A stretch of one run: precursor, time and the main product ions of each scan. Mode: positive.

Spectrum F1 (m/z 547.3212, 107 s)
357.258|12
361.268|11
417.269|41
449.129|22
459.350|14
487.333|31
489.301|29
503.366|15
511.419|16
512.294|26
528.756|29
529.523|100
530.344|71
538.984|12

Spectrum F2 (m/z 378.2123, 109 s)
99.060|67
111.026|22
113.150|35
115.095|45
123.137|27
139.105|12
141.028|17
157.132|58
231.148|13
248.229|41
318.211|26
343.165|23
360.258|78
361.165|100

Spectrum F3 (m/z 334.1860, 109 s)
97.060|22
99.120|22
101.073|29
113.138|24
115.037|16
123.077|13
149.043|18
157.102|16
169.082|23
171.104|17
215.243|14
299.201|14
316.235|48
317.191|100

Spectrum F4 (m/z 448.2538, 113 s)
97.042|11
99.006|12
112.992|15
114.988|15
123.143|12
141.049|9
157.058|13
169.119|24
204.090|13
318.145|30
371.098|13
413.067|34
430.476|32
431.204|100

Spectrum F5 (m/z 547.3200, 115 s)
343.251|15
417.347|43
427.172|10
449.056|17
459.416|17
487.368|27
489.304|19
503.332|13
511.696|16
512.306|27
528.656|41
529.382|100
530.355|77
538.840|15

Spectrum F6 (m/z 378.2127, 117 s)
97.012|34
99.026|59
101.110|23
111.051|32
112.986|42
115.021|44
123.039|27
141.089|19
157.053|40
248.164|37
318.230|26
343.149|19
360.234|61
361.169|100

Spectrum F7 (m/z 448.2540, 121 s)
97.071|13
99.019|19
113.042|13
115.022|13
123.063|16
141.079|12
157.067|12
169.057|27
204.034|10
318.142|30
371.234|14
413.151|35
430.395|32
431.167|100

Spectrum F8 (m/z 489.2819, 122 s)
283.100|8
359.194|12
377.260|8
401.317|9
412.196|8
429.237|16
431.191|12
443.252|10
445.292|9
453.285|9
454.300|16
471.263|73
472.326|66
480.897|100

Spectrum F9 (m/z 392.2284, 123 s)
97.072|13
99.081|22
101.101|10
113.063|27
115.131|15
141.080|11
157.042|20
262.200|10
329.153|14
332.124|12
357.124|36
374.340|71
375.155|100
392.225|82

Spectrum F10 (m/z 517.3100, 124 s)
255.261|24
311.268|13
313.268|13
327.280|18
329.272|13
387.225|34
419.153|21
429.233|19
457.346|18
459.395|18
482.315|30
499.305|100
500.392|97
508.942|22

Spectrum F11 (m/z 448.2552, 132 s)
97.095|5
99.116|5
109.102|4
113.111|5
115.063|5
123.078|6
157.094|5
169.036|11
318.182|13
371.248|7
413.140|13
430.434|19
431.260|100
448.256|11

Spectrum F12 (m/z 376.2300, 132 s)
97.042|12
99.032|33
111.066|7
113.038|9
115.079|6
123.058|7
141.060|6
157.032|46
169.141|7
195.176|7
299.188|6
341.192|39
358.329|34
359.163|100

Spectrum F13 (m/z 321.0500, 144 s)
165.086|5
195.037|100
303.206|13

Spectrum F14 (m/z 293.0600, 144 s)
97.005|56
101.060|14
117.010|5
119.070|21
123.080|4
147.021|4
149.036|11
165.031|7
167.047|22
197.058|88
215.068|100
229.003|4
243.019|28
293.060|3

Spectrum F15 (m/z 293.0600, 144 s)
197.087|38
215.048|100
242.983|15
257.162|3
261.004|100
275.112|72

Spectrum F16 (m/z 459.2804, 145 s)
133.067|100
175.120|8
177.091|86
221.129|41
239.128|7
265.176|48
283.188|8
309.202|40
327.228|15
353.230|43
371.246|60
397.230|13
415.297|62
441.300|38

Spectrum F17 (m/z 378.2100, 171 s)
99.113|58
111.091|38
113.090|28
115.102|52
123.111|25
141.032|26
157.093|49
248.237|26
278.216|11
318.121|23
320.267|17
343.280|31
360.262|75
361.162|100

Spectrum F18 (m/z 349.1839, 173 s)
205.167|6
235.121|11
249.156|10
261.130|11
289.203|29
291.204|15
303.182|14
305.087|10
307.297|6
313.194|11
317.261|7
321.248|5
331.196|100
332.163|10

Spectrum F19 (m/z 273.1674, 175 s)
173.124|7
199.153|7
200.933|8
213.201|10
215.068|18
217.133|6
227.129|25
229.287|7
231.127|13
237.279|7
241.269|7
245.187|9
255.184|100
256.151|39

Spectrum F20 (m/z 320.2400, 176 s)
86.118|37
97.123|10
99.037|15
101.037|7
113.119|9
115.150|8
123.136|9
146.094|51
157.159|16
159.121|12
245.241|7
285.172|21
302.347|36
303.162|100

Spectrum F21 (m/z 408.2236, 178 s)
97.035|52
99.016|32
101.081|27
109.125|21
110.997|23
113.041|59
115.064|40
157.114|22
169.142|32
171.172|23
357.090|26
389.251|38
390.278|100
391.184|84

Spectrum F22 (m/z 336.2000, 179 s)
97.074|11
101.055|10
115.064|9
123.139|10
164.161|9
248.188|11
276.041|11
277.242|33
278.214|11
290.104|13
300.218|17
301.179|14
318.187|100
319.154|63

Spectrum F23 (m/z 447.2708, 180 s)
97.125|11
99.083|13
113.088|12
115.111|17
123.092|12
125.074|10
157.145|14
169.113|20
318.172|25
326.326|17
371.289|9
413.303|29
430.351|32
431.230|100

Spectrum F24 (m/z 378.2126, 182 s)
97.027|54
99.034|70
101.089|29
111.140|27
113.104|40
123.143|36
125.023|26
137.129|20
141.184|26
157.074|72
248.109|34
343.246|27
360.129|97
361.196|100

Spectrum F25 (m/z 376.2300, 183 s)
97.089|12
99.018|32
111.089|7
115.090|8
123.142|8
141.115|7
157.104|46
169.191|6
299.276|7
301.102|5
316.233|6
341.104|40
358.267|18
359.186|100

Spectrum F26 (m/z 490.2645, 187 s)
285.276|7
361.299|14
391.218|20
403.314|20
415.363|7
417.409|13
431.201|22
433.237|17
447.366|9
455.359|18
456.289|25
459.331|13
473.268|100
474.303|55

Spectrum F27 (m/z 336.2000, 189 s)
95.085|38
97.065|100
101.060|75
114.948|33
115.075|47
123.081|55
131.070|96
138.092|46
181.945|31
185.201|37
277.142|55
318.173|37
318.210|54
318.242|37

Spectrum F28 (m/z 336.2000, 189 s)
97.131|6
101.122|9
115.041|11
123.123|6
130.948|7
248.181|4
276.143|7
277.087|29
285.276|5
300.176|7
301.026|7
318.273|55
319.138|30
336.202|100

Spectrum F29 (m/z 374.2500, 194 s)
113.060|15
146.118|32
356.268|2
374.254|100

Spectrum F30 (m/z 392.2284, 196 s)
97.069|17
99.048|28
111.086|12
113.044|26
115.103|13
125.111|10
157.068|27
262.161|10
329.243|13
341.032|10
357.151|41
373.330|17
374.288|70
375.159|100

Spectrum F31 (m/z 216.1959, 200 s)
100.132|77
150.122|4
155.981|5
158.061|10
170.005|9
174.953|21
188.205|9
198.247|100
213.209|4

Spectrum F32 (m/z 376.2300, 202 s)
97.099|8
99.024|30
111.042|8
113.011|10
115.132|7
123.143|6
141.121|5
157.058|53
169.213|7
209.138|10
299.154|12
341.182|36
358.397|25
359.166|100

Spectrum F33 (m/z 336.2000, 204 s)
94.916|30
97.064|58
99.043|42
113.060|40
115.075|38
123.081|79
194.826|28
222.152|36
279.754|35
287.065|32
314.151|28
318.208|100
318.256|46
321.342|32

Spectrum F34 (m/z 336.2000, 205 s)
95.109|13
97.135|11
101.127|12
113.104|9
115.082|10
123.154|9
206.150|9
276.183|10
294.343|11
300.093|11
301.252|14
317.362|10
318.224|100
319.234|60

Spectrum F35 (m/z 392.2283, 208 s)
99.077|23
111.102|10
113.064|24
115.060|11
149.015|9
157.141|25
262.177|9
329.242|10
332.216|14
341.207|10
348.276|9
357.277|30
374.285|63
375.178|100

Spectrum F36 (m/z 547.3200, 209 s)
357.199|13
417.260|59
418.270|18
449.181|10
459.270|17
487.304|23
489.373|11
503.189|10
511.208|9
512.310|19
528.693|27
529.435|100
530.443|100
538.750|9

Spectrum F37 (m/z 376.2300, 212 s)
97.075|9
99.047|30
101.086|4
111.028|5
113.054|8
115.124|4
123.133|6
157.094|47
169.098|9
299.241|8
331.264|4
341.214|37
358.373|23
359.199|100

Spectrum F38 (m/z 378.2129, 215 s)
97.007|36
99.101|58
101.016|41
113.017|55
115.033|56
123.130|42
141.014|30
142.083|21
157.014|45
169.071|20
248.178|36
343.139|20
360.220|72
361.254|100

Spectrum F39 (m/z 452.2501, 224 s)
97.081|15
99.053|27
113.041|26
123.041|17
157.098|12
322.271|18
378.237|11
388.286|16
392.221|18
396.228|19
418.358|11
433.268|32
434.278|100
435.230|54

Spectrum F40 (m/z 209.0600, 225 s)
113.139|7
121.142|5
137.179|3
149.101|15
151.071|17
153.153|5
163.130|13
167.140|24
173.117|6
177.215|5
191.154|100

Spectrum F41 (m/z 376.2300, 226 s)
99.032|29
101.033|6
111.109|4
113.106|10
115.141|5
123.030|6
157.022|43
169.143|7
171.107|4
299.159|6
341.121|38
357.307|4
358.292|25
359.201|100

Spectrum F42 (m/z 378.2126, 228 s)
97.056|52
99.034|69
111.122|21
113.088|40
115.146|50
123.077|28
125.043|19
141.132|49
157.175|37
248.171|44
318.134|28
343.251|19
360.274|59
361.269|100

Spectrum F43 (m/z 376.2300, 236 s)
97.088|9
99.052|35
109.069|5
113.103|7
115.067|6
123.102|6
141.149|5
157.062|53
169.132|7
299.093|7
316.359|6
341.140|41
358.316|24
359.178|100

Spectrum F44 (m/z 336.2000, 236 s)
97.064|47
141.090|31
164.107|31
222.149|40
318.211|100

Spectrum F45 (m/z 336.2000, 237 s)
97.128|7
115.111|7
123.148|13
204.099|7
222.193|7
248.228|9
276.180|18
278.238|9
290.301|9
300.157|10
301.182|11
304.283|7
318.259|100
319.234|36

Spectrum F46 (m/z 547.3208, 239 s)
357.012|7
417.216|54
418.162|24
459.316|7
483.342|5
487.113|17
489.208|11
503.281|9
511.198|8
512.287|16
528.673|15
529.362|100
530.297|83
538.285|9

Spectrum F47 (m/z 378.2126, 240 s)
97.111|36
99.112|80
113.086|53
123.056|41
125.161|12
141.165|26
157.090|52
159.059|13
248.259|24
318.211|21
320.247|12
343.215|25
360.321|100
361.321|85

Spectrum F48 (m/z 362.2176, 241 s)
97.093|13
99.094|16
101.140|7
111.136|10
113.131|11
115.137|7
123.056|8
157.067|12
302.254|6
327.143|17
344.082|25
345.133|100
345.828|8
362.223|56

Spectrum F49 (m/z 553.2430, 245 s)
123.042|89
137.058|34
181.084|28
193.084|41
195.100|31
209.078|36
237.111|44
251.126|39
295.153|27
309.133|35
423.205|34
439.128|52
495.191|100
553.245|54

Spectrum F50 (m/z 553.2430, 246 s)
251.184|5
309.264|7
323.187|6
365.295|10
367.245|5
423.246|14
439.262|8
465.229|13
493.388|17
495.248|100
507.305|6
534.562|9
535.379|26
544.065|5

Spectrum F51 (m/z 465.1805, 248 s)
331.141|3
387.208|59
408.355|5
409.170|100
433.162|97
447.348|7

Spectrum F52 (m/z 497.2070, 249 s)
197.078|13
401.219|42
419.218|100
439.126|4
440.153|16
441.134|10
447.153|22
465.184|60
479.207|29

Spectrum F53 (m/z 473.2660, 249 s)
230.258|18
255.164|11
327.142|9
341.223|15
343.176|16
385.356|13
413.242|20
415.230|11
417.325|10
427.449|10
437.329|29
438.310|16
455.321|100
456.281|60

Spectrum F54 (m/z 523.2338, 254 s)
293.245|21
295.229|18
309.220|20
321.248|16
335.232|16
337.342|16
393.218|35
409.270|23
435.283|28
463.272|61
465.237|100
504.782|49
505.467|88
506.369|26

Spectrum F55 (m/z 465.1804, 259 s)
331.160|3
387.191|61
408.323|5
409.172|93
433.184|100

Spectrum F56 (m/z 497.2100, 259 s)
197.066|13
401.269|46
419.244|100
439.199|4
440.189|15
441.186|11
447.206|22
465.194|59
479.249|30

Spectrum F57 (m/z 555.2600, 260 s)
311.128|3
425.179|6
465.228|4
495.227|5
496.376|10
497.216|100
537.352|9
538.298|3
546.861|7

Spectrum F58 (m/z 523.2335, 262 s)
237.085|8
337.255|12
349.279|10
351.241|7
391.258|9
393.296|9
409.246|7
421.284|7
435.224|13
463.273|17
465.153|100
504.612|13
505.317|36
506.284|7

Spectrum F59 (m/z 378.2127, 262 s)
99.059|85
101.139|30
111.121|36
113.015|48
115.128|45
123.068|37
141.154|27
157.112|69
248.234|44
311.256|19
322.040|31
343.210|25
360.260|97
361.181|100

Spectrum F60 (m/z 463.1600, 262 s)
275.009|13
351.040|20
407.103|100
463.165|31

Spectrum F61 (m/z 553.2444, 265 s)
423.292|4
465.249|5
493.348|4
495.249|100
535.342|6

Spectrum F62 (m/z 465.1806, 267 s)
331.161|4
387.218|60
408.383|8
409.182|73
433.175|100

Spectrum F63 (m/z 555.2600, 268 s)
369.284|4
425.344|9
465.241|4
467.211|5
495.213|11
496.291|19
497.223|100
536.466|3
537.348|10
538.466|4
546.874|6

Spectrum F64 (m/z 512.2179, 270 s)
467.210|6
494.563|14
495.251|100
503.584|6

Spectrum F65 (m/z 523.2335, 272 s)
309.255|6
311.222|6
323.318|5
335.172|5
365.272|7
393.208|8
409.325|5
419.506|5
423.136|7
435.274|8
463.232|12
465.153|100
487.418|7
505.402|20

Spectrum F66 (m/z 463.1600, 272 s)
275.008|13
351.040|21
407.103|100
463.165|28

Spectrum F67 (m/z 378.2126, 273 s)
97.110|23
99.063|43
101.064|18
111.108|16
113.069|23
115.087|22
123.144|28
141.140|17
155.120|16
157.098|36
343.199|13
360.249|45
361.196|49
378.208|100

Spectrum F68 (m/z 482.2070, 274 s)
237.209|3
309.295|3
352.250|3
365.159|3
367.299|5
393.199|3
421.370|4
422.377|6
424.300|4
446.383|3
447.398|6
463.394|8
464.349|21
465.241|100

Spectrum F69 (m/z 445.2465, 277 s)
123.149|18
325.283|14
385.200|26
387.297|14
399.315|12
401.296|10
403.460|10
409.327|28
410.385|16
426.745|39
427.381|100
428.312|85
429.196|47
436.954|27

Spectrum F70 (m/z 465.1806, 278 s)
331.141|4
387.208|62
408.346|3
409.136|75
433.180|100
447.349|6

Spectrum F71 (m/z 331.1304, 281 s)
83.054|10
101.071|4
174.999|72
181.100|7
227.047|9
231.085|40
275.053|100
313.167|13
314.129|3

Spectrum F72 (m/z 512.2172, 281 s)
184.204|3
267.164|3
281.201|3
382.268|7
434.327|5
452.346|7
454.472|6
467.495|3
477.301|8
493.299|4
494.352|29
495.289|100
503.215|10
503.945|4

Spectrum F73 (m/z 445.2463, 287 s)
123.057|10
313.225|15
325.250|9
357.274|11
385.080|34
387.294|10
389.251|10
399.342|19
409.409|36
410.324|12
427.338|100
428.337|49
429.169|47
436.811|23

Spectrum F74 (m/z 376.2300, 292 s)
97.116|12
99.021|39
110.994|6
113.025|10
115.072|8
123.142|8
141.140|5
157.010|45
169.054|9
299.224|7
320.104|11
341.170|35
358.265|18
359.159|100

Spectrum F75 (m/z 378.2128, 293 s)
97.088|43
99.134|69
101.078|27
113.099|40
122.991|26
141.129|37
142.184|16
157.119|57
248.172|43
318.296|18
343.251|26
359.339|15
360.320|100
361.290|94

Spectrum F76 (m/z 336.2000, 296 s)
99.084|6
112.985|9
115.115|10
131.103|6
248.213|10
276.230|13
278.239|7
285.033|7
290.255|13
294.267|8
300.251|18
301.240|17
318.284|100
319.243|33

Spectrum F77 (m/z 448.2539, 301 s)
97.086|14
99.064|13
109.054|11
113.052|15
115.034|17
123.055|12
157.134|15
169.035|24
318.250|28
371.186|13
413.202|27
429.383|25
430.439|57
431.224|100

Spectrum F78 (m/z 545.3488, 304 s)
269.087|7
413.260|7
415.261|15
447.039|7
455.483|7
457.288|7
485.181|17
487.350|14
509.298|11
510.352|14
526.394|7
527.327|59
528.257|45
545.342|100

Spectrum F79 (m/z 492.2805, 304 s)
111.025|7
113.063|16
157.087|13
231.026|7
248.180|9
362.267|26
399.764|7
415.250|8
432.348|18
457.267|24
473.385|20
474.351|77
475.252|57
492.276|100

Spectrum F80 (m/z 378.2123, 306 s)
95.123|18
96.979|35
99.072|50
111.149|18
113.129|29
115.019|47
123.079|21
141.171|18
157.136|27
248.176|31
318.238|18
343.293|20
360.313|100
361.315|86

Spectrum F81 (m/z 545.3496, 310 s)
399.082|6
415.261|14
441.261|6
457.293|8
468.371|8
485.315|13
487.340|10
501.237|6
510.311|12
513.372|6
526.510|8
527.358|45
528.287|30
545.346|100

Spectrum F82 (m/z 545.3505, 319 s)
321.925|8
343.364|3
344.234|3
357.157|4
365.936|6
415.277|4
457.287|3
485.313|5
510.400|4
527.353|22
528.263|14
536.141|100
536.942|27

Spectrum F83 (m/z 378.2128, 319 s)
97.059|44
99.117|59
101.095|24
111.093|23
113.143|42
115.091|47
122.974|36
141.119|33
157.135|29
231.160|24
248.101|39
262.250|23
360.272|100
361.227|76

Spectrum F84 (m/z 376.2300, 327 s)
97.065|7
99.044|18
113.060|3
115.075|4
123.081|3
142.099|5
157.086|8
263.047|15
264.051|17
319.110|29
320.113|100

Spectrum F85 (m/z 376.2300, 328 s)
97.055|10
99.068|27
111.077|5
113.121|5
115.144|5
157.046|41
169.202|6
299.254|5
319.137|38
320.144|100
341.073|27
357.264|4
358.417|22
359.217|66

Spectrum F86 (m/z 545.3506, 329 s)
273.338|14
297.185|6
341.307|7
412.901|8
415.292|6
457.138|10
485.183|12
487.399|9
509.587|6
510.330|11
526.706|7
527.405|43
528.445|27
545.358|100

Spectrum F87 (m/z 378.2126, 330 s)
99.051|56
101.094|27
113.068|54
115.081|42
123.157|37
141.117|27
157.100|65
159.017|18
248.226|32
290.271|20
318.248|28
343.220|27
360.295|100
361.191|74

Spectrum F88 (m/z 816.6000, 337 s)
272.266|9
758.006|25
758.627|100

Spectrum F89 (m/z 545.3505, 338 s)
272.259|70
273.262|100
274.265|41

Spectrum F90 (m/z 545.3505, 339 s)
272.286|89
273.278|100
274.286|18
527.419|9
528.427|4

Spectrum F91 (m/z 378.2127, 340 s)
97.105|48
99.108|46
111.142|23
113.098|47
115.153|41
123.119|26
141.076|25
157.117|41
231.104|18
248.111|35
318.252|17
359.310|19
360.260|100
361.260|70

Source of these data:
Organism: Homo sapiens
Acquired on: LTQ Velos ETD
Preparation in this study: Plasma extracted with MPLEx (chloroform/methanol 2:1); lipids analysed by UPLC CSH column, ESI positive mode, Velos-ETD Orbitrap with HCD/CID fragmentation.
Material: blood plasma
Method: LC-MS/MS lipidomics, positive mode
Data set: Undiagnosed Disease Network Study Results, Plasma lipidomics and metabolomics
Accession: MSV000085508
